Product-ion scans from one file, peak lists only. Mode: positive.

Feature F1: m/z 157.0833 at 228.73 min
138.951 (903), 130.065 (34), 128.057 (390), 120.954 (354), 120.939 (279), 116.975 (521), 99.118 (21), 99.082 (534), 96.936 (389), 92.985 (83), 84.937 (398), 83.928 (166), 72.988 (294), 70.095 (29), 70.067 (357), 67.934 (287), 55.054 (142), 52.983 (23), 52.948 (999), 51.942 (40)

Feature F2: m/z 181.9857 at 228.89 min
163.976 (39), 149.908 (26), 140.959 (567), 140.910 (37), 137.913 (32), 122.949 (999), 120.953 (318), 111.012 (39), 83.929 (54), 83.085 (21), 66.984 (86)

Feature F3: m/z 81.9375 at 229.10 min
67.040 (560), 54.042 (432), 40.987 (999)

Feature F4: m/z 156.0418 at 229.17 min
144.156 (238), 114.055 (787), 100.075 (999), 98.960 (707)

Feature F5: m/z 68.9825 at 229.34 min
65.963 (198), 49.987 (66), 42.034 (999)

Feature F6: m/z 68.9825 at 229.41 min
68.979 (57), 65.988 (57), 65.965 (999), 42.228 (485), 41.038 (909)

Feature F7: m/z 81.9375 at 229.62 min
49.946 (606), 42.042 (69), 41.038 (999)

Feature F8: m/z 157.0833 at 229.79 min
142.073 (200), 138.998 (33), 138.953 (852), 130.064 (797), 120.938 (421), 114.947 (219), 97.937 (467), 96.936 (557), 83.931 (406), 74.931 (140), 73.937 (171), 69.019 (25), 67.936 (21), 55.934 (111), 53.937 (51), 52.948 (999), 51.940 (286), 42.036 (139)

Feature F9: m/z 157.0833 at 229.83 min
139.165 (46), 138.947 (107), 120.953 (48), 112.918 (174), 96.976 (60), 96.938 (999), 83.931 (845), 82.958 (84), 72.984 (170), 70.957 (255), 68.976 (287), 67.932 (135), 56.964 (270), 56.940 (307), 52.947 (294), 44.991 (61), 43.054 (91)

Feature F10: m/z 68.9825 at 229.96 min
65.964 (225), 54.034 (382), 52.969 (31), 52.940 (569), 51.095 (284), 42.034 (999), 41.038 (37), 40.987 (204), 40.620 (30)

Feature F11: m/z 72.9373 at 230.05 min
72.937 (999), 55.935 (779), 45.014 (24), 44.997 (129), 44.991 (141)

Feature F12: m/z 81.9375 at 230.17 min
81.939 (491), 67.042 (999), 55.017 (615), 53.039 (247), 41.012 (31), 40.988 (699)

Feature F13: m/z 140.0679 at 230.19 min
140.067 (216), 122.077 (33), 121.953 (189), 112.077 (48), 98.962 (227), 98.937 (58), 98.897 (93), 96.079 (809), 95.973 (246), 95.109 (45), 84.960 (37), 83.929 (115), 72.937 (76), 67.935 (175), 60.985 (182), 57.935 (440), 54.947 (999), 53.001 (41)

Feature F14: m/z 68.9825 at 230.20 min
55.935 (419), 42.033 (110), 41.039 (999)

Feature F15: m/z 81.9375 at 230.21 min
67.043 (283), 55.080 (45), 55.054 (999), 41.040 (582), 40.987 (673)

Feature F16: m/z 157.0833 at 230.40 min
139.003 (20), 138.950 (999), 96.938 (144), 94.997 (679), 86.098 (264), 84.935 (202), 83.934 (255), 80.944 (231), 74.934 (65), 72.986 (319), 72.936 (49), 56.963 (32), 56.942 (309), 52.948 (672), 51.938 (93)

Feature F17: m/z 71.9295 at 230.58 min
71.929 (313), 57.057 (999), 56.050 (427), 55.958 (226), 55.935 (167), 55.055 (238), 53.572 (26), 53.039 (130), 44.050 (493), 42.986 (86), 42.034 (429)

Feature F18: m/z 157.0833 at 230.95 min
138.949 (449), 116.975 (243), 116.036 (73), 103.028 (368), 96.936 (779), 85.033 (61), 85.005 (570), 83.931 (308), 83.062 (186), 72.986 (218), 72.931 (190), 72.081 (415), 51.939 (602), 41.064 (54), 41.039 (999)

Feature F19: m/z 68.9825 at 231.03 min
55.935 (275), 42.060 (49), 42.035 (999), 40.988 (90)

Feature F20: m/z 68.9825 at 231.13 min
49.081 (124), 42.035 (959), 41.039 (999)

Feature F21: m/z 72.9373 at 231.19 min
72.937 (999), 56.050 (15), 55.935 (715), 45.034 (24), 44.992 (109)

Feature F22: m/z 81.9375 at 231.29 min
81.935 (283), 40.988 (999)

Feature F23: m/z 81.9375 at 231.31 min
61.001 (661), 54.039 (64), 41.039 (999)

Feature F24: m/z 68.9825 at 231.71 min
55.957 (32), 42.034 (251), 41.039 (999)

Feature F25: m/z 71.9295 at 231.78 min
71.929 (367), 57.326 (22), 57.058 (466), 56.049 (513), 55.956 (104), 55.935 (225), 55.247 (39), 55.054 (240), 44.651 (90), 44.214 (34), 44.081 (20), 44.050 (999), 42.034 (480), 40.988 (34), 40.097 (23)

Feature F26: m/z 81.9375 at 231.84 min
79.939 (84), 67.042 (455), 54.947 (516), 53.037 (465), 44.048 (999), 42.036 (526), 40.989 (77)

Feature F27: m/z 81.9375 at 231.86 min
80.058 (249), 67.040 (999), 54.035 (276), 42.034 (623)

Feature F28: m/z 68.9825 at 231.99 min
42.075 (58), 42.050 (878), 42.034 (387), 41.065 (58), 41.039 (999), 40.494 (419)

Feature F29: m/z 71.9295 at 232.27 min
71.930 (225), 70.066 (48), 57.955 (37), 57.057 (484), 56.050 (823), 55.935 (803), 55.054 (387), 53.039 (180), 44.050 (999), 42.034 (464), 40.061 (32)

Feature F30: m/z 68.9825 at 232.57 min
42.034 (999), 41.038 (760)

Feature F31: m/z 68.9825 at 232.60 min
42.035 (999)

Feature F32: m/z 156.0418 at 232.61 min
156.042 (383), 126.848 (35), 110.964 (166), 109.962 (397), 96.935 (93), 83.931 (666), 71.953 (231), 71.052 (26), 68.934 (477), 66.950 (442), 56.049 (999), 52.942 (565), 44.048 (602)

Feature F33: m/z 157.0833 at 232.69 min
138.997 (23), 138.951 (839), 112.923 (625), 96.937 (999), 95.126 (24), 95.087 (454), 87.942 (142), 83.929 (429), 81.017 (547), 72.985 (81), 72.936 (280), 68.967 (23), 68.933 (634), 56.943 (70), 53.937 (519), 52.948 (902), 51.938 (74)

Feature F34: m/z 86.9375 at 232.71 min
72.045 (24), 70.972 (33), 70.942 (845), 69.934 (999), 53.940 (359), 44.049 (216), 44.013 (140), 43.055 (177), 43.019 (103), 41.039 (295)

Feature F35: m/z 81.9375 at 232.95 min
81.939 (256), 67.042 (999), 40.987 (213)

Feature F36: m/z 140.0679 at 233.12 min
140.068 (148), 122.947 (114), 122.059 (69), 121.950 (154), 98.935 (143), 96.079 (461), 94.066 (99), 83.930 (909), 81.055 (238), 70.942 (151), 67.935 (88), 65.963 (32), 57.936 (111), 54.947 (999), 51.940 (85), 41.000 (122)

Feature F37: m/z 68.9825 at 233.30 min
68.984 (58), 42.033 (999)

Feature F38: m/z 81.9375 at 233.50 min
78.032 (225), 67.043 (979), 53.040 (85), 46.965 (70), 42.043 (999), 40.958 (157)

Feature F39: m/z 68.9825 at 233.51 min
55.934 (67), 42.034 (999), 41.040 (492), 40.495 (130), 40.026 (383)

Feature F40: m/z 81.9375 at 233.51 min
67.041 (999), 41.060 (23), 41.038 (644), 40.986 (257)

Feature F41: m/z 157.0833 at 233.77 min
138.948 (384), 120.997 (26), 120.955 (999), 112.966 (398), 112.052 (434), 108.036 (335), 96.936 (460), 83.929 (232), 72.984 (318), 69.933 (276), 53.938 (187), 52.948 (222), 44.008 (625), 43.018 (504)

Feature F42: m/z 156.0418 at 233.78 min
129.069 (183), 112.977 (110), 96.935 (278), 83.930 (199), 68.967 (40), 68.936 (999), 52.941 (649)

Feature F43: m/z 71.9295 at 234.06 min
71.929 (339), 57.218 (28), 57.058 (627), 56.050 (222), 55.957 (150), 55.934 (128), 55.409 (26), 55.055 (546), 53.038 (91), 44.992 (60), 44.184 (29), 44.050 (947), 42.057 (24), 42.034 (999)

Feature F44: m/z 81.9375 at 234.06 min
41.040 (210), 40.988 (999)

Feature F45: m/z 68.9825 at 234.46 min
42.034 (999), 41.039 (570)

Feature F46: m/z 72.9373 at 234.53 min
72.938 (999), 71.069 (29), 55.935 (796), 44.993 (100), 42.033 (21)

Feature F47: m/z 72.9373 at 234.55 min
72.938 (999), 57.057 (17), 55.935 (668), 55.054 (29), 45.034 (31), 44.993 (108), 41.038 (16)

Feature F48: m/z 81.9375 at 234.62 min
67.038 (165), 63.091 (188), 54.042 (236), 40.987 (999)

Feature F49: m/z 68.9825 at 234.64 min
50.990 (215), 49.988 (140), 42.170 (89), 42.034 (409), 41.040 (999)

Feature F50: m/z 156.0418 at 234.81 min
156.042 (574), 123.892 (134), 114.946 (401), 97.968 (101), 96.938 (581), 83.929 (866), 68.936 (999), 67.935 (177), 57.069 (453), 51.940 (380)

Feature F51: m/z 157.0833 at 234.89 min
157.082 (298), 140.033 (391), 138.964 (388), 138.952 (228), 120.953 (233), 116.975 (240), 96.938 (999), 92.965 (108), 83.927 (133), 72.987 (96), 72.936 (215), 70.024 (300), 57.069 (380), 52.948 (521)

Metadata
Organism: Homo sapiens
Mass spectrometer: 6545 Q-TOF LC/MS
Data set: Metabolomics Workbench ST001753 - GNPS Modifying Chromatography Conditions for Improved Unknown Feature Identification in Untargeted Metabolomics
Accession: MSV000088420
